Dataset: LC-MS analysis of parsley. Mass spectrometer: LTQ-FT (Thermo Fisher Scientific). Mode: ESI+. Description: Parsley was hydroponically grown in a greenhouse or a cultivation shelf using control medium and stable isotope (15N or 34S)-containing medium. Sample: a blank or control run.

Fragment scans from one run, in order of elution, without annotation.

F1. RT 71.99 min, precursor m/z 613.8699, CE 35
++++ [above 50% of base peak]: 421.3007,553.4136,295.2593,366.6565,483.3962,439.5190,323.1635,595.6683. +++ [20-50%]: 411.3655,554.6382,353.2939,597.5299,493.3392,219.1733,379.3802,426.3068,468.5448,407.3243.

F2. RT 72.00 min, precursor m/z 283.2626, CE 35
++++ [above 50% of base peak]: 265.1915. +++ [20-50%]: 247.2004,135.0825,108.9697. ++ [5-20%]: 95.0451,267.2150,149.1378,151.0597,241.2562,165.0931,225.1579,110.9803,177.1657,236.9843,191.1471,121.1515,107.0998,223.0774.

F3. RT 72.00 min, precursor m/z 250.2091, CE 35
++++ [above 50% of base peak]: 232.0584,115.9299,174.1406,118.0014,115.0518. +++ [20-50%]: 203.9828,222.1761,208.2583,175.9418,116.9218,174.9133,232.9160,159.0829. ++ [5-20%]: 191.1647,209.0401,180.0164,151.0445,241.2191.

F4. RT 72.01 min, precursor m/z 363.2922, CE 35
++++ [above 50% of base peak]: 345.1559. ++ [5-20%]: 275.1942,317.1876,287.1062,347.2271,209.1483,264.9628,309.2620,314.1106,223.0098,277.1635. + [below 5%]: 257.1543,139.1637,231.1685,165.2137,259.0721,224.1300,319.1391.

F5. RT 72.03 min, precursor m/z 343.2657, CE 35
++++ [above 50% of base peak]: 325.2099. + [below 5%]: 307.1959.

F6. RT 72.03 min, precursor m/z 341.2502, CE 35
++++ [above 50% of base peak]: 323.2483. + [below 5%]: 247.2267,305.2566,121.0531,135.1248.

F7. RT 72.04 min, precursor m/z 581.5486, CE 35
++++ [above 50% of base peak]: 563.2300,507.1343. +++ [20-50%]: 521.2869,349.0858,535.3242,251.0256,395.2045,347.0630. ++ [5-20%]: 546.2701,393.1931,223.2834,415.4174,547.5638,567.7404,423.3463,479.3503,439.2993,564.4155.

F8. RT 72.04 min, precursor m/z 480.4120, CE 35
++++ [above 50% of base peak]: 462.2764,463.0306,417.0803,422.4574. +++ [20-50%]: 380.0934,430.9470,402.2243,424.1204,351.8214. ++ [5-20%]: 392.4455,291.8465,325.2494,165.0198,320.9188,445.1141,421.2484,423.1421,260.8286.

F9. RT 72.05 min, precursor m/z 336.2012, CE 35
++++ [above 50% of base peak]: 318.2025,319.0671. +++ [20-50%]: 169.1645,123.0793,181.1359. ++ [5-20%]: 251.1197,301.0793,260.1890,300.1608,278.1503,101.0825,274.2165,276.0961,286.1445,209.1601,139.0322,326.7880,115.0438.

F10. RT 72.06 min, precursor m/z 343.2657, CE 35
++++ [above 50% of base peak]: 325.1982. + [below 5%]: 307.1757.

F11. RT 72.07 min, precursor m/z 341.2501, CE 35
++++ [above 50% of base peak]: 323.2110. + [below 5%]: 247.2183,305.2316,121.0906.

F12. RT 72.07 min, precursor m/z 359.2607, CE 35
++++ [above 50% of base peak]: 341.1461. ++ [5-20%]: 251.0344,342.1567,323.3814,247.1184,313.0802. + [below 5%]: 133.0150,256.9023,123.0368,232.9620.

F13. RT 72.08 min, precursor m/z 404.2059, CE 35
++++ [above 50% of base peak]: 387.1012,386.3189. +++ [20-50%]: 341.3656,355.0068. ++ [5-20%]: 330.1686,235.0501,373.2260,376.1403,337.1629,241.0429,385.2810,134.8707,359.4192,267.2836,351.2075,301.8998,367.1781,157.0474.

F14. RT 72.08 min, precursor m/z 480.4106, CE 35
++++ [above 50% of base peak]: 462.2244,444.9998. +++ [20-50%]: 448.0839,216.1989,417.2897,409.6817,294.1518,418.1189,319.0323,320.0844. ++ [5-20%]: 332.6529,382.3130,334.2200,449.3142,463.1095,391.4814,168.9202,197.2438.

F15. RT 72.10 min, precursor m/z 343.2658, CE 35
++++ [above 50% of base peak]: 325.2632. + [below 5%]: 307.1638.

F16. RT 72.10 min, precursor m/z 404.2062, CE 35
++++ [above 50% of base peak]: 387.1307. +++ [20-50%]: 386.3537. ++ [5-20%]: 355.0078,341.2359,337.1249,368.9249,313.0326. + [below 5%]: 322.9883,373.2569.

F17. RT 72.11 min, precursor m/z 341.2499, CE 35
++++ [above 50% of base peak]: 323.2152. + [below 5%]: 135.0645,247.2676.

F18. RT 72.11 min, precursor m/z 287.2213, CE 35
++++ [above 50% of base peak]: 255.2234,269.0492,225.0651. +++ [20-50%]: 174.8389. ++ [5-20%]: 259.2121,222.9009,110.9984,231.0972,212.8938,273.2760,124.8411,251.2603,177.2111,263.7879,245.9768,243.0775,99.1126,270.2378.

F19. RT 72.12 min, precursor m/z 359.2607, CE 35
++++ [above 50% of base peak]: 341.2556. ++ [5-20%]: 312.8931,265.3248. + [below 5%]: 328.1144,299.2500,271.0019.

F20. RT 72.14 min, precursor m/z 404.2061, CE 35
++++ [above 50% of base peak]: 387.2870. ++ [5-20%]: 354.9855,341.1004,330.3200,183.0522. + [below 5%]: 359.1725,312.8023,327.3888,253.1658,385.1363.

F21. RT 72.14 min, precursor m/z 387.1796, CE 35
++++ [above 50% of base peak]: 281.1256,265.1413,369.3364,368.4528. +++ [20-50%]: 263.0943,118.9278,196.9963,255.1199,233.0602. ++ [5-20%]: 340.8813,284.0031,296.3147,351.3190,181.1357,327.2892,245.0839,329.0222,157.0806.

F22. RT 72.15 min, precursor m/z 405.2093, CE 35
++++ [above 50% of base peak]: 388.2591,387.4694. ++ [5-20%]: 341.3040,359.2260,355.3243,356.2874,386.3451,317.3088,360.3422,136.9785,299.1686,161.0244,346.2977. + [below 5%]: 395.9493,347.3065,331.1573,267.0883,364.1220.

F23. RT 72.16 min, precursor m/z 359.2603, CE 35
++++ [above 50% of base peak]: 341.1276. ++ [5-20%]: 323.1937,251.2173. + [below 5%]: 265.1939,315.3501,313.2806.

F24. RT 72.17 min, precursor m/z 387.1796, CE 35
++++ [above 50% of base peak]: 281.1006,369.2733. +++ [20-50%]: 263.0093,265.1284,126.9989,119.0610. ++ [5-20%]: 145.0695,245.0386,255.2850,368.4481,215.0235,203.1522,337.7028,341.2430,329.2587,370.4417,181.0275. + [below 5%]: 211.2691.

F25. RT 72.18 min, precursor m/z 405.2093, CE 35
++++ [above 50% of base peak]: 388.0333. ++ [5-20%]: 387.2729,317.2149,355.1952,386.3116,370.2544. + [below 5%]: 342.2088,154.9641,347.2930,356.3664,135.0506,329.2694,274.2538,148.9831.

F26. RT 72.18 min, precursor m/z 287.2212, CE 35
++++ [above 50% of base peak]: 269.2625,255.1189. +++ [20-50%]: 225.0437,174.9410,229.0952,189.0595. ++ [5-20%]: 121.0627,111.0055,270.2558,186.9806,251.1854,267.0754,214.8733,259.1314,130.9005,185.1704,156.9297,217.0495.

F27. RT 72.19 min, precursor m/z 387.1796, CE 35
++++ [above 50% of base peak]: 370.3335,371.1269,282.2833,126.9508. +++ [20-50%]: 339.1675,269.3178,281.2093,265.9893,263.9532,246.1208. ++ [5-20%]: 127.8928,353.0392,135.0646,263.0204,125.0681,354.3398,342.2966,119.1469.

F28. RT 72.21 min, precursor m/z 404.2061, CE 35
++++ [above 50% of base peak]: 388.2379. ++ [5-20%]: 370.2243,355.6650. + [below 5%]: 347.3682,359.1397,273.3049.

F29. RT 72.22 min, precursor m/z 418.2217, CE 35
++++ [above 50% of base peak]: 387.0775. ++ [5-20%]: 400.3496,369.1972. + [below 5%]: 281.1849.

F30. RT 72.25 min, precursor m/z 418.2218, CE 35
++++ [above 50% of base peak]: 387.1561. ++ [5-20%]: 369.1916,281.0322,267.0326. + [below 5%]: 400.1815.

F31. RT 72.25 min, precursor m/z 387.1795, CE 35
++++ [above 50% of base peak]: 282.1434,281.0767,370.0942,371.0734,264.1034. +++ [20-50%]: 126.9785,266.0928,118.8396,233.9021,262.8791,342.3135,120.0537,357.2441,136.9510,128.0937. ++ [5-20%]: 352.7006,232.8946,325.0586.

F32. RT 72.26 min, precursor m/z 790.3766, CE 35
++++ [above 50% of base peak]: 770.2224,386.6999,703.9619,772.4542. +++ [20-50%]: 608.4308,586.3858,489.4327,757.1866,399.1183,566.0297.

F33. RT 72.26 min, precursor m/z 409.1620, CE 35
++++ [above 50% of base peak]: 390.3583,391.3460. +++ [20-50%]: 289.1452,351.1211. ++ [5-20%]: 367.6949,335.1975,349.2063,321.3269,290.1478,347.2458,379.3843. + [below 5%]: 237.1657,309.3691,250.9283,253.1500,207.2387,292.9735,363.2919.

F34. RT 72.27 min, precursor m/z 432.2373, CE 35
++++ [above 50% of base peak]: 387.1794. ++ [5-20%]: 267.0150,281.1559,415.3453,414.3767,369.0909. + [below 5%]: 263.0296.

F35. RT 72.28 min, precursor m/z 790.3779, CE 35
++++ [above 50% of base peak]: 772.7396,587.5495,545.2054. +++ [20-50%]: 404.3728,744.0428,337.2229,574.7025,591.6615. ++ [5-20%]: 562.0591,301.7912,632.0204.

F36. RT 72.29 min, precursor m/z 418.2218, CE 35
++++ [above 50% of base peak]: 387.0568. ++ [5-20%]: 369.2290,281.0922. + [below 5%]: 267.1660.

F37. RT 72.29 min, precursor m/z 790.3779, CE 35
++++ [above 50% of base peak]: 496.9781,754.3801,773.4230,475.4168,693.0707. +++ [20-50%]: 677.8355,406.6949,703.6438,617.4284,303.2322,503.1564,731.4484,756.5164,755.5286,775.3643. ++ [5-20%]: 669.2280,671.1625,702.7770.

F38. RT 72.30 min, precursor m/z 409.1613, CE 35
++++ [above 50% of base peak]: 390.3811,289.1462. +++ [20-50%]: 391.4457,351.3110. ++ [5-20%]: 349.2452,379.3565,321.2954,229.1671,373.7242,332.3451,249.2121. + [below 5%]: 245.1661,237.1905,335.1230,365.4105,367.9758,333.3159,263.3098.

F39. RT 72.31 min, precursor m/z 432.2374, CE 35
++++ [above 50% of base peak]: 387.0658. ++ [5-20%]: 280.9767,369.1758,266.9489,415.2124. + [below 5%]: 414.4518.

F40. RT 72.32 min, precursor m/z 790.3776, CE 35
++++ [above 50% of base peak]: 660.9515,744.1742,731.3785. +++ [20-50%]: 703.1868,403.4413,771.3878,567.1582,638.6475,670.5778,550.3514,275.1889. ++ [5-20%]: 404.1892,512.5492.

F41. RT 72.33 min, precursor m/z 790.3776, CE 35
++++ [above 50% of base peak]: 733.3395,601.3177. +++ [20-50%]: 287.2801,773.4199,497.2510,310.3063,771.8569,734.1241,745.0822,545.2252,761.6841,519.3300,377.3509. ++ [5-20%]: 467.1070,357.3910,413.3047,748.6901,631.3176.

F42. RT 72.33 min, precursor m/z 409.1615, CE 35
++++ [above 50% of base peak]: 390.3319,289.2174,391.4287. ++ [5-20%]: 349.2485,379.1437,335.1801,351.2306,237.1901,380.1101. + [below 5%]: 348.3243,295.1475,273.1033,332.1815,195.2385,217.1508.

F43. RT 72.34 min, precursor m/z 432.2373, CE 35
++++ [above 50% of base peak]: 387.0700. ++ [5-20%]: 281.0818,369.1477. + [below 5%]: 267.1167,415.3073,263.0582.

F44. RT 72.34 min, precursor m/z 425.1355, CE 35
++++ [above 50% of base peak]: 365.1452,407.4651,406.4308. +++ [20-50%]: 366.7037,310.8917,367.3537,381.4474,389.4258,409.1529,194.9840,379.3619,364.4035,309.0683. ++ [5-20%]: 384.2040,313.2354,293.2397,267.1387,353.3194.

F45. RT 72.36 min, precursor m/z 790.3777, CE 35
++++ [above 50% of base peak]: 773.1455. +++ [20-50%]: 774.2353,665.3906,463.2767,579.3358,565.2274. ++ [5-20%]: 745.5828,253.0749,403.8257,731.4514,703.2136,500.3961.

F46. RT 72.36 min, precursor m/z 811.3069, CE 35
++++ [above 50% of base peak]: 349.3957,753.2227,521.3017,446.1721,779.5151,422.8145,749.2639,774.8859,639.0206,691.4510. +++ [20-50%]: 641.7464,669.3386,767.3311,523.4487,665.6078,695.2544.

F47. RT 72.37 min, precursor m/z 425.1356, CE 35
++++ [above 50% of base peak]: 407.1849,365.2601. +++ [20-50%]: 406.2010,293.2567,295.3156,367.4044,379.3899,383.9448,307.3183. ++ [5-20%]: 335.1136,213.1274,415.7927,251.2753,311.2895,402.2318,389.3219,330.2751,368.3936.

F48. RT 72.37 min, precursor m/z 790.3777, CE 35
++++ [above 50% of base peak]: 774.9130,579.1918. +++ [20-50%]: 706.2036,718.2793. ++ [5-20%]: 291.2118,704.0228,690.2585,370.0528,269.0327,445.0264,694.3133.

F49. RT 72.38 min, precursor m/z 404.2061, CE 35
++++ [above 50% of base peak]: 389.2216,346.1573. +++ [20-50%]: 387.9791. ++ [5-20%]: 286.1974,319.3502. + [below 5%]: 362.1480,360.2004,371.3841,152.1441,225.2762,283.1670,262.2402,328.9814.

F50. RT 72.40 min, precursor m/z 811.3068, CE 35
++++ [above 50% of base peak]: 793.1923,551.3683,769.2361,351.4034,409.2430. +++ [20-50%]: 437.3323,425.3311,653.4713,723.0878. ++ [5-20%]: 691.0746,354.9155,709.2943,521.2739,539.1534,665.1954,756.3266.

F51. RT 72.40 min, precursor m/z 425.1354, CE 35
++++ [above 50% of base peak]: 407.3002,406.2773,365.2389,367.2502,251.0776. +++ [20-50%]: 378.9488,323.2902,237.0474,275.2542,248.9811,337.3144,328.9417,305.1556,335.2548,281.1898,388.8037,391.2726,267.1591.

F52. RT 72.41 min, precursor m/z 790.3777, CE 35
++++ [above 50% of base peak]: 774.6664. +++ [20-50%]: 757.2240,265.2461,761.2105,405.1425,580.3619,775.4965,621.3039. ++ [5-20%]: 466.0561,684.8101,692.1953.

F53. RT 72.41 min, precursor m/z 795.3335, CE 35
++++ [above 50% of base peak]: 409.1494. + [below 5%]: 487.1738,577.7408,289.0204,423.2697.

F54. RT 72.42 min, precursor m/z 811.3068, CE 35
++++ [above 50% of base peak]: 766.3712,651.3680,754.5087,491.3348,425.3494. +++ [20-50%]: 667.3097,752.5405,786.6243,356.3608,397.1745,431.2810,675.0247. ++ [5-20%]: 765.7082.

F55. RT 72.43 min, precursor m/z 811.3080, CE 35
++++ [above 50% of base peak]: 677.8943,791.3846. +++ [20-50%]: 433.3806,425.3145,439.3934,767.4171,337.1546,485.1246,627.8155,555.5425,408.8306,757.2269,709.4454,723.2570. ++ [5-20%]: 460.2562,481.1368,623.5479,293.2436.

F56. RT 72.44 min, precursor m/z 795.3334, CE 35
++++ [above 50% of base peak]: 409.2413. + [below 5%]: 777.4291,675.3724.

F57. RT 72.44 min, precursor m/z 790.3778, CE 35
++++ [above 50% of base peak]: 774.3112,500.0570,552.3483. +++ [20-50%]: 775.5681,678.2346,673.6669,473.2354,686.8499,746.3712,552.9976,475.9805,756.2767. ++ [5-20%]: 374.0873,478.3887.

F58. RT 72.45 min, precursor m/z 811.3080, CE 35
++++ [above 50% of base peak]: 776.3353,774.3412,680.2925,770.4064,591.1196,507.3577. +++ [20-50%]: 544.3132,766.6242,541.7344,353.2065,425.5066,508.3099,467.3016,661.5995,546.1085,752.6893. ++ [5-20%]: 755.1631,381.0909.

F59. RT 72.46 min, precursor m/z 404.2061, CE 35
++++ [above 50% of base peak]: 346.2292,389.0713. +++ [20-50%]: 388.3266,286.1902. ++ [5-20%]: 371.1692. + [below 5%]: 387.2986,319.1523,333.2369,343.3062.

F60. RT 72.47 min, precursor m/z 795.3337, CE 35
++++ [above 50% of base peak]: 409.2878.
